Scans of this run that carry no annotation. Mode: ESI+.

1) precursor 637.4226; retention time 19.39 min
95.086 75
109.104 146
143.083 81
173.133 109
175.146 76
189.091 83
207.099 93
215.169 80
219.141 136
245.162 116
255.214 311
259.209 234
259.259 75
265.192 135
273.224 322
283.207 261
301.218 999
302.223 225
319.225 583
320.227 171
619.436 317
620.444 200

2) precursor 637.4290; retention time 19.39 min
69.069 84
95.086 105
109.101 101
121.065 97
161.129 136
199.141 95
227.178 91
241.195 113
245.159 99
255.214 289
259.209 423
273.222 321
274.232 87
283.216 212
301.215 999
302.213 200
303.234 99
319.224 765
320.224 252
601.431 83
619.424 410
620.446 304

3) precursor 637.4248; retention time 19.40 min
95.083 111
123.113 90
159.115 141
161.129 153
173.133 85
177.120 101
179.104 128
233.150 131
241.192 82
245.151 84
255.214 375
259.204 260
265.200 93
273.223 165
274.247 112
283.210 272
301.216 999
302.221 294
319.230 682
320.228 156
619.449 475
620.440 212

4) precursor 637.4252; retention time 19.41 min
121.071 86
145.110 75
159.116 120
173.129 110
191.141 76
199.148 92
241.194 116
245.154 249
255.208 310
259.208 217
273.229 276
283.210 171
284.207 88
301.218 999
302.219 212
319.229 607
320.234 73
601.408 92
619.438 237
620.455 128
621.441 105
637.420 112

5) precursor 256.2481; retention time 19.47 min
65.038 120
69.070 109
71.086 352
74.057 270
85.108 111
88.076 999
89.079 147
102.089 756
116.108 270

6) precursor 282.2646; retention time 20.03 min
67.053 180
69.070 898
71.086 235
81.073 158
83.084 999
84.083 110
85.101 150
86.062 268
93.070 129
95.086 159
97.064 161
97.100 559
100.074 256
107.088 110
109.103 100
111.080 142
111.117 289
114.090 263
121.100 314
125.098 122
128.108 98
135.117 160

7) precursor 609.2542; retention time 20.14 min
205.155 229
228.125 199
281.214 195
427.514 207
550.251 278
563.283 199
591.247 999
592.260 184

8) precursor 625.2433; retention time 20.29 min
213.127 360
538.273 999
538.337 639
565.244 632
608.226 551

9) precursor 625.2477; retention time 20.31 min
421.259 339
521.254 460
538.252 720
545.698 339
565.243 999
566.283 757
581.309 497
607.265 848
608.256 315

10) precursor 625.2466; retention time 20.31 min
293.212 325
299.195 307
366.208 355
503.254 343
521.253 367
538.254 999
539.253 403
539.303 361
565.250 614
566.249 674
567.242 433
581.275 554
607.246 536
608.232 367

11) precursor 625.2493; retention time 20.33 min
492.217 281
494.283 260
521.240 244
523.250 231
538.262 999
539.233 244
539.317 273
565.245 554
566.229 554
566.286 374
581.286 433
607.262 445
609.339 252

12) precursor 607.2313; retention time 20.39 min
547.243 999

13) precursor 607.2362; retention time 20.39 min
174.440 999
547.230 959
548.218 979

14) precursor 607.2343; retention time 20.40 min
305.233 999
425.198 982
547.232 896

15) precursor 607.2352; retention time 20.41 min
213.156 627
317.263 553
547.231 999

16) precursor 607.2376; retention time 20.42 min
547.241 999
547.310 638

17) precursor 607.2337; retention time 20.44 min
241.259 670
547.227 999

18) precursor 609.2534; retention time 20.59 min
488.351 288
531.236 423
591.257 999
592.301 267
596.921 212

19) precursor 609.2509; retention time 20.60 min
185.177 131
281.198 151
498.512 126
591.258 999
592.271 201

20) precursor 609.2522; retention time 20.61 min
235.210 142
449.191 120
549.221 133
591.264 999
592.262 500
592.361 120

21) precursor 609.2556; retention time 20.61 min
265.194 82
531.254 166
541.235 144
550.241 110
551.231 88
559.218 85
559.356 95
591.256 999
592.260 366
592.365 96
593.279 120

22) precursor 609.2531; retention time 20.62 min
258.159 60
395.365 60
531.242 114
532.241 90
549.121 61
549.259 62
550.244 98
559.241 133
591.259 999
592.262 588
593.253 141

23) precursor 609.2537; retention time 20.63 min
531.239 153
549.247 49
551.258 46
559.241 100
577.238 64
591.258 999
592.267 338
593.251 47
593.323 43

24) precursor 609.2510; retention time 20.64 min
531.241 170
532.240 56
549.234 45
550.263 82
559.231 66
591.259 999
591.412 64
592.263 334
593.262 101
593.348 58

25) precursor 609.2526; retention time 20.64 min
531.237 126
532.230 67
549.247 61
550.245 61
559.229 86
560.226 46
591.261 999
592.261 414
592.386 50
593.270 75

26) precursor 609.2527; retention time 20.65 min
531.229 131
532.268 53
550.263 48
559.227 145
577.252 62
591.261 999
592.264 292
593.272 70

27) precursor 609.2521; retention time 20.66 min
531.238 99
532.238 55
549.242 60
559.236 81
560.224 59
577.234 52
591.258 999
592.256 313
593.270 101

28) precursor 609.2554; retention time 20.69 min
531.245 114
549.261 47
559.230 97
560.233 49
577.247 69
591.256 999
592.259 344
593.268 89

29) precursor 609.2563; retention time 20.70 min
531.239 106
532.246 67
550.268 49
559.229 116
591.258 999
592.264 380
593.267 79

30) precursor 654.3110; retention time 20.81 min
81.067 61
133.095 73
225.123 58
243.156 62
299.199 73
317.205 115
542.799 89
574.466 69
581.233 148
582.311 89
602.476 63
616.411 55
637.304 999
638.307 309
639.282 61
639.305 105

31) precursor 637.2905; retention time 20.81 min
212.148 58
255.225 58
525.181 193
526.234 60
573.431 69
581.236 999
582.251 361
583.237 98
583.378 61
595.310 75
601.411 120

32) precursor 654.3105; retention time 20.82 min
319.209 47
319.246 46
393.093 62
581.234 217
582.244 58
582.356 49
603.453 56
620.522 48
637.307 999
638.314 460
639.323 77

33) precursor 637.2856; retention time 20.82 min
177.180 36
318.198 34
393.083 52
394.112 36
525.183 73
526.186 56
581.241 999
582.240 252
583.234 49
601.424 82
602.407 35
602.474 38
619.491 34
621.299 34

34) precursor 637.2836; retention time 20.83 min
235.166 37
291.251 42
311.254 39
393.096 105
525.177 85
526.182 52
573.412 38
581.237 999
581.440 55
582.234 400
583.246 108
601.418 87
602.444 48

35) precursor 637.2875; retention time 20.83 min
148.110 32
160.116 29
189.158 30
337.044 27
393.086 76
469.112 34
525.175 71
526.172 37
529.415 29
573.472 29
581.242 999
582.240 252
582.360 59
583.254 30
617.469 27

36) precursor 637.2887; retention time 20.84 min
295.091 34
302.232 63
327.252 34
393.092 90
525.186 94
526.194 68
581.240 999
581.464 37
582.246 334
583.241 66
601.421 41
620.419 34

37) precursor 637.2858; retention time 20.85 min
147.117 43
157.092 40
337.029 42
393.082 68
525.177 126
525.296 39
526.183 55
581.234 999
581.454 53
582.245 357
583.239 98

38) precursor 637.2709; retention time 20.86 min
147.118 53
179.046 45
283.186 83
301.218 53
393.087 66
525.190 82
526.181 56
581.242 999
582.251 275
582.318 145
582.409 46
583.259 57
619.418 67

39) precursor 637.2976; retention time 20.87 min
131.087 52
393.071 55
525.186 42
581.240 853
582.250 334
583.242 60
583.292 63
601.354 51
601.439 45
637.301 999

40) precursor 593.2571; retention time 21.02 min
591.263 999

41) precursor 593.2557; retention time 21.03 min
591.258 999

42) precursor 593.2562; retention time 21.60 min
113.106 404
314.269 555
533.251 999
534.262 595
542.423 396

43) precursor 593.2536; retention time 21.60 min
533.344 999

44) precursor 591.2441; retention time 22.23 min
221.152 999
259.195 924

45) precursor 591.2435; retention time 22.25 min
260.225 666
531.236 999

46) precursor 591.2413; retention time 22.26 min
259.193 966
267.185 803
333.292 868
537.355 803
559.235 999

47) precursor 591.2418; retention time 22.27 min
195.105 924
259.244 999

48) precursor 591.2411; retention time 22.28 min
224.169 999
259.215 941
559.243 980

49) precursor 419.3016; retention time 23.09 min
83.087 83
95.083 65
107.088 94
133.102 161
135.121 141
161.096 212
179.105 999
180.106 167
197.113 47
376.262 85
404.374 59

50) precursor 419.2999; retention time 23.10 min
95.086 56
107.087 124
109.099 59
121.098 44
133.101 164
135.117 147
161.095 152
179.105 999
179.188 42
180.110 95
286.252 51
376.263 43

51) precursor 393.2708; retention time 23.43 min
149.022 158
150.021 47
275.175 24
292.204 38
302.184 33
376.259 999
377.263 271
378.264 62

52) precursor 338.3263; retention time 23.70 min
67.053 257
69.069 706
71.086 362
81.069 562
83.086 999
85.102 340
86.060 250
93.069 277
95.085 428
97.065 310
97.101 822
100.074 729
109.102 288
111.079 323
111.116 423
114.091 533
121.102 213
125.131 211
135.117 255
142.119 203
149.131 330
163.150 168

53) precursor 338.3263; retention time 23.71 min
69.070 646
71.085 448
72.081 135
81.070 454
83.086 999
85.100 325
86.059 146
93.072 187
95.085 439
97.065 358
97.101 852
100.075 408
107.085 201
109.101 305
111.081 229
111.119 253
114.092 344
121.102 335
125.096 193
128.105 221
135.116 310
149.129 236

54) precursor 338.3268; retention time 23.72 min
67.053 173
69.069 699
71.084 423
81.069 337
83.085 999
85.100 195
93.070 256
95.086 493
97.063 400
97.101 792
100.076 357
107.084 191
109.100 253
111.079 278
111.116 252
114.092 407
121.100 288
125.097 174
125.133 127
128.107 185
135.116 204
149.131 209

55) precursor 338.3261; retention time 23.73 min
67.054 217
69.070 757
71.085 350
81.070 324
83.085 999
85.100 279
86.059 181
95.085 437
97.064 342
97.101 847
100.075 414
107.086 205
109.101 371
111.080 340
111.116 306
114.091 439
121.101 358
125.097 224
128.106 268
135.118 251
142.123 184
149.131 254

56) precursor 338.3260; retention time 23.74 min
67.053 153
69.069 728
71.087 322
81.069 342
83.085 999
85.102 159
86.059 168
93.070 157
95.085 439
97.066 232
97.101 705
100.075 361
107.084 160
109.101 301
111.080 294
111.115 380
114.091 328
121.100 227
125.096 164
128.107 252
135.116 260
149.132 179

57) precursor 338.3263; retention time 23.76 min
67.055 171
69.070 751
71.085 424
81.069 437
83.085 999
85.101 325
86.059 270
93.071 207
95.086 435
97.065 254
97.101 976
100.076 381
107.085 157
109.103 291
111.079 263
111.117 474
114.092 413
121.100 313
125.096 228
135.116 408
142.122 172
149.131 196

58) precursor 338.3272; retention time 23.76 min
67.055 220
69.069 699
71.084 403
81.070 349
83.085 999
85.101 334
86.061 192
93.070 263
95.085 605
97.064 257
97.101 966
100.076 328
107.086 202
109.101 380
111.080 311
111.117 396
114.091 450
121.101 374
125.096 232
128.107 243
135.116 296
149.132 286

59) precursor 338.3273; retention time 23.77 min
69.070 732
71.086 404
81.069 392
83.086 999
85.101 304
93.069 237
95.085 346
97.066 254
97.101 793
100.075 363
107.084 151
109.102 242
111.082 225
111.116 428
114.092 453
121.103 181
123.117 200
125.098 165
125.134 149
128.107 148
135.117 341
149.132 164

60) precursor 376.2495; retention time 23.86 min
209.124 316
210.127 354
292.199 620
293.193 999
302.181 695

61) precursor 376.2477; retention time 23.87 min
209.155 973
210.128 482
275.166 422
292.207 749
293.185 560
302.180 999
303.184 525

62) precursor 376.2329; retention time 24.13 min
209.131 314
292.204 999
293.191 260
302.185 851

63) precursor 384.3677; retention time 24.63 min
57.071 71
62.060 999
71.085 243
81.070 142
83.088 67
85.101 346
95.086 122
109.104 103
123.117 55
127.149 62
137.132 62
323.333 57
366.377 167
367.360 325

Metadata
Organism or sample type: Eremophila lachnocalyx
Mass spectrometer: micrOTOF-Q II
Study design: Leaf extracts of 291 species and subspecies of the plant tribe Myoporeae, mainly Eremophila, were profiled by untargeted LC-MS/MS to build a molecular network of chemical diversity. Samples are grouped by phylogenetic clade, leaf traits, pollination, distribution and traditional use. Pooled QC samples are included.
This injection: setting: eremean; phylogenetic clade: h; material: leaf extract
Study: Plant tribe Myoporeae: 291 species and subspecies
